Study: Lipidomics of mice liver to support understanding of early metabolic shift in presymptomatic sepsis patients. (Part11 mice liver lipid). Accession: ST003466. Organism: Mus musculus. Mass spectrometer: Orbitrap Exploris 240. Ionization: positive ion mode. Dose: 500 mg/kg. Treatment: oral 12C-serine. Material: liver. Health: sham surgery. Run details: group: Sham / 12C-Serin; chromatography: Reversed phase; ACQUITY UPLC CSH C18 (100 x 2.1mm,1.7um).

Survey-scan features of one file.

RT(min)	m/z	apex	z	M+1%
13.34	796.919	5.2e5	-	-
13.34	839.619	5.1e5	-	-
13.34	644.598	5.1e5	-	-
13.34	759.669	4.9e5	-	-
13.34	626.514	4.7e5	-	-
13.34	798.261	4.7e5	-	-
13.34	605.585	4.5e5	-	-
13.34	790.250	4.4e5	3	212
13.34	962.715	4.4e5	-	-
13.34	974.127	4.2e5	-	-
13.34	785.359	4.0e5	-	-
13.34	808.718	4.0e5	-	-
13.34	707.500	3.8e5	-	-
13.34	638.563	3.7e5	-	-
13.34	850.376	3.6e5	-	-
13.34	881.650	3.5e5	-	-
13.34	815.975	3.5e5	-	-
13.34	881.262	3.4e5	-	-
13.34	643.518	3.4e5	-	-
13.34	777.240	3.1e5	-	-
13.34	756.228	3.1e5	-	-
13.34	849.655	2.8e5	-	-
13.35	804.928	6.4e5	-	-
13.35	775.573	6.2e5	-	-
13.35	775.793	5.4e5	-	-
13.35	759.448	5.2e5	-	-
13.35	783.799	5.2e5	-	-
13.35	799.922	4.9e5	-	-
13.35	788.915	4.5e5	-	-
13.35	783.911	4.4e5	-	-
13.35	775.686	4.2e5	-	-
13.35	796.809	3.8e5	-	-
13.35	805.265	3.7e5	-	-
13.35	1212.897	3.6e5	-	-
13.35	778.684	2.7e5	-	-
13.36	565.567	1.1e6	1	41
13.36	638.656	8.7e5	1	49
13.36	603.496	5.9e5	-	-
13.36	974.325	4.4e5	-	-
13.36	909.238	4.2e5	-	-
